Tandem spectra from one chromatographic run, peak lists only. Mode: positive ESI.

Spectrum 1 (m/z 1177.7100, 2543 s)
884.8188 15
885.8802 42
886.8469 100
887.6075 3
1134.0884 2
1160.0310 5

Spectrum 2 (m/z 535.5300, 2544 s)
281.2504 21
299.2854 5
379.2974 2
423.4331 6
433.4359 2
477.4439 7
479.4451 71
480.4870 3
489.4767 10
491.4061 4
499.6810 8
502.0083 2
503.3298 42
519.2634 100
520.5767 6
527.2333 3

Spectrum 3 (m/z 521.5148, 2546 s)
210.2645 3
264.3193 32
282.2802 4
409.1803 3
447.5267 3
461.5479 3
463.5548 9
465.5431 7
491.7543 8
503.6096 100
504.5950 11
505.3504 2

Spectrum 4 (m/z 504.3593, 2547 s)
227.2887 5
251.2965 2
281.3183 4
282.2095 4
387.4166 3
391.4338 3
392.4149 10
441.3733 3
444.5319 6
445.4862 3
446.6822 6
447.5028 29
448.4207 100
458.7195 3
459.5446 4
469.3329 2
476.5580 3
486.5723 44
487.5286 31

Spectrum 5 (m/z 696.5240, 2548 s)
153.1814 2
184.1355 3
210.2387 100
333.3786 9
364.3947 37
555.6351 3
598.6442 4
620.6826 3
636.6690 5
637.6985 4
638.7826 2
658.9392 4
659.9437 3
660.8513 3
661.7780 2
678.7620 13
679.6149 8

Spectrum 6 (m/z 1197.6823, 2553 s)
132.9872 10
146.0188 2
226.0685 5
318.0559 3
336.0664 100
704.5430 5
722.5534 3
744.5355 2
866.5957 2
884.6063 40

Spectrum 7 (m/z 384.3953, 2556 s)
84.0954 2
98.1373 2
109.0054 6
113.0560 11
138.1183 3
171.1794 20
187.7769 9
324.6606 7
325.3860 8
328.8024 14
338.7471 26
349.7025 11
365.9592 2
366.6807 100

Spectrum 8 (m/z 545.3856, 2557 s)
191.2361 4
201.1626 3
278.2232 2
282.8314 3
306.3292 15
319.3549 3
323.3456 3
327.3151 2
346.2058 4
359.3982 3
370.6743 3
400.8443 3
413.4870 5
415.4745 2
419.4631 4
440.5205 4
442.3581 3
451.4291 3
460.2480 3
467.6794 3
471.7920 10
476.8054 3
483.5795 2
484.8970 4
487.7247 15
488.6579 15
489.4951 52
490.2424 4
492.5806 4
500.7305 10
509.6615 4
511.7498 6
517.7216 8
526.7045 30
527.6460 100
528.4929 23

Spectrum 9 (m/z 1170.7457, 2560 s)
266.2598 34
307.3586 38
365.7977 5
387.4356 34
483.3616 17
554.7138 25
576.4537 31
624.9949 12
638.7957 31
664.7194 23
683.9859 11
691.5551 10
714.1238 40
742.2556 8
767.8777 34
808.8447 19
809.8118 17
816.9011 43
849.7711 14
878.6484 44
879.7675 14
903.6300 25
955.6791 27
997.6658 28
1031.9583 10
1050.8994 27
1065.2469 47
1083.0828 40
1086.0469 38
1111.6691 19
1127.2544 14
1153.0272 100
1153.6519 46
1161.8317 40

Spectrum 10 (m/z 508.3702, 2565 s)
123.1516 3
255.7710 2
315.1432 100
316.1428 4
394.2646 3
435.0194 4
444.6566 4
449.5444 4
451.6530 5
460.6517 5
461.7203 3
462.7291 7
472.7471 19
476.6895 2
480.7475 2
489.6901 30
491.5773 20
493.5667 19
499.9581 4

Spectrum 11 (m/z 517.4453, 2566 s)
405.4958 100
406.2700 9
461.5181 3
499.6649 6

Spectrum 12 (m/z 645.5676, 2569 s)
363.4404 2
526.7544 2
554.6595 2
558.6226 100
560.2024 3
571.5931 2
572.5920 2
582.6437 4
585.6932 3
587.5911 15
589.4801 3
599.6461 2
600.7173 3
609.5208 3
627.6606 28
628.5440 18

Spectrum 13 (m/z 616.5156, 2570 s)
204.1473 5
227.2788 6
314.3249 8
343.3257 6
420.4353 11
458.7802 5
475.4744 16
476.4879 39
477.6574 8
502.6036 12
503.5520 31
505.8985 5
514.5218 7
515.7491 10
528.5479 7
529.6731 6
530.6526 6
535.7369 5
540.4175 6
542.0370 15
542.9727 6
553.6368 9
556.5845 15
557.7413 10
558.6038 100
559.6555 18
560.6265 13
570.8217 7
571.6153 21
580.7240 8
581.6444 12
582.9724 5
597.8175 26
598.7433 68
599.6715 36
606.9181 5

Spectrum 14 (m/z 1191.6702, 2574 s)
158.9963 3
170.9964 5
201.0064 2
213.0068 3
261.0279 100
279.0386 35
321.0490 17
380.2469 14
392.2470 4
394.2630 4
434.2589 3
440.2692 3
452.2676 3
534.1135 2
542.2991 64
900.5798 54
1147.6886 4
1191.6722 7

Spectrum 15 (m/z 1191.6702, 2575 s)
542.5233 27
662.5896 3
762.7294 4
780.8833 9
882.8589 5
900.8467 100
901.5029 4
1174.0031 14

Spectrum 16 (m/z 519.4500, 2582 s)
408.4408 82
501.7162 100
502.7126 60

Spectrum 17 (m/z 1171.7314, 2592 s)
533.4081 17
556.7399 28
602.4655 12
606.6718 24
698.4144 31
728.4861 12
766.5621 11
782.8849 24
825.7415 30
844.5527 11
846.6530 13
851.7113 34
852.6500 41
863.0596 38
876.8187 63
890.4978 26
896.8225 100
917.0923 25
938.5729 29
941.5176 18
986.6316 33
1026.0153 34
1029.4460 39
1040.1113 25
1049.7765 45
1050.9121 53
1052.0868 44
1055.1005 49
1085.3340 20
1087.6176 38
1088.4131 44
1098.9926 26
1112.8883 50
1142.8433 30
1154.6151 66
1155.3313 54

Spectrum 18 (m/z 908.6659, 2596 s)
227.2358 72
255.2691 100
487.4691 2
515.3790 3
531.5435 2
559.5554 2
890.9088 4
891.8422 24

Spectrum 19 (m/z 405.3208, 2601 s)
135.0544 2
249.2649 3
250.3151 2
251.2747 100
252.1146 3
277.2730 3
289.3534 3
331.3430 25
332.3924 3
333.3931 30
334.4140 3
349.4330 3
373.3981 2
389.6542 3
390.4224 25

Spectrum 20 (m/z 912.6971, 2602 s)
227.2307 74
227.9178 5
255.2964 100
256.0962 5
271.2465 2
299.3483 4
359.3849 5
387.3691 5
792.7969 2
827.6843 4
894.8527 2
895.8602 9

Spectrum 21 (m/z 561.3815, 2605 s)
251.2456 4
265.2774 3
291.2605 2
294.0960 2
319.2662 2
325.3789 3
339.3704 8
349.2302 3
407.4641 2
418.7705 3
433.4825 2
448.5354 7
463.5535 4
473.6510 6
475.6639 6
488.5288 3
497.7770 3
500.8245 6
501.4739 11
503.5633 17
504.8174 8
505.5799 12
515.7014 11
517.6000 4
518.6526 4
519.6632 4
520.8419 2
524.6755 2
525.6582 6
526.6027 2
528.6902 3
529.4921 2
542.6550 25
543.6418 100
544.6525 9
552.3662 3

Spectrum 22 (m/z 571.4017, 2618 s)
271.2690 5
304.2694 4
333.3452 4
338.4203 3
371.4398 12
387.4650 3
394.4750 3
403.4790 5
419.3560 4
426.5118 3
440.7171 12
448.5084 3
482.6708 4
489.5426 3
496.9264 6
507.7704 4
508.5737 9
510.5175 5
511.5793 15
513.6166 17
514.7054 17
515.5928 20
524.7863 4
525.7722 5
526.9417 9
527.6463 12
528.5791 5
534.9625 5
535.7424 7
536.6779 3
537.9077 4
539.6502 4
552.6696 49
553.6766 100
554.6263 28
563.0689 12

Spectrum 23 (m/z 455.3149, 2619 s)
140.0786 6
189.1414 4
217.2361 7
245.2375 17
287.2368 5
315.3239 4
329.3676 5
343.4103 4
353.3927 5
357.4318 5
368.4315 3
385.4521 12
397.4688 11
398.4149 14
399.4177 18
408.6556 5
410.4737 9
411.4987 6
413.4623 36
421.9054 4
437.5259 100
438.4831 14

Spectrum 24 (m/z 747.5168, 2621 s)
184.0732 100
185.0768 13
463.2159 4
465.2325 2

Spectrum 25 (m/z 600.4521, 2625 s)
245.2927 8
287.3167 9
319.3515 13
360.2514 17
376.4630 7
377.4227 9
398.6688 9
412.4829 10
413.5016 12
415.4652 15
484.7487 7
487.5686 10
488.5839 18
498.7726 9
502.7416 29
513.4545 78
515.5527 14
519.6238 8
521.8546 6
525.7695 10
526.7351 7
539.0457 6
539.7816 16
540.7760 15
542.5997 23
543.6793 19
544.5232 33
554.7999 14
555.8077 8
556.7755 10
557.6547 9
558.6323 13
565.7484 9
581.7628 38
582.7209 100
583.6678 53

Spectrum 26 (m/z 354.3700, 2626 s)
103.0846 100
175.1869 75
211.2048 2
267.0883 3
270.3312 4
294.3435 5
297.3263 4
298.3395 4
321.3803 5
335.3240 4
337.3432 45
337.9602 2

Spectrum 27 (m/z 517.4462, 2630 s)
405.4798 100
445.5206 6
461.5486 8
502.6013 14

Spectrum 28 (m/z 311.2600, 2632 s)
137.1736 100
149.1698 94
163.2145 42
205.1700 22
211.0194 19
240.2567 18
251.3141 43
276.7222 24
294.3130 49

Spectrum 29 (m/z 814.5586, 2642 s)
184.0624 24
208.1023 6
433.3002 20
435.3811 4
459.4402 3
463.4601 3
475.3951 5
487.3086 6
489.4332 13
501.7179 4
548.5459 6
550.7328 4
593.5906 3
607.8423 4
620.5104 4
629.7620 100
631.6317 5
655.7365 4
669.6519 3
702.8428 6
716.7963 4
720.7740 3
727.6451 4
729.5994 5
737.8151 3
739.2786 5
740.7145 18
741.4583 3
754.7998 12
755.7660 16
756.8950 7
778.8469 7
780.7246 12
796.7657 54
797.7035 5
805.1066 3

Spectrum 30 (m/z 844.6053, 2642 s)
95.0852 5
109.1009 4
120.9333 3
133.0848 4
137.8363 3
152.9402 4
171.1388 6
184.0732 100
185.0759 4
199.1691 27
200.1729 3
227.2005 51
228.2030 13
255.2322 7
264.2681 16
271.8511 4
283.0190 49
284.0216 7
298.3060 3
302.7809 3
317.0713 3
340.3126 3
422.2917 3
482.2401 5
514.5763 3
562.4910 11
625.6879 3
659.5966 6
673.1087 3
687.5731 3
722.5496 3
802.6810 3

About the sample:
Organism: Homo sapiens
Instrument: LTQ Orbitrap Velos
Treatment: mock infection
Method: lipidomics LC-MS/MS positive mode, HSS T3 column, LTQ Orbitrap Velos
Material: primary human airway epithelial cells
Time: 24 h
Study: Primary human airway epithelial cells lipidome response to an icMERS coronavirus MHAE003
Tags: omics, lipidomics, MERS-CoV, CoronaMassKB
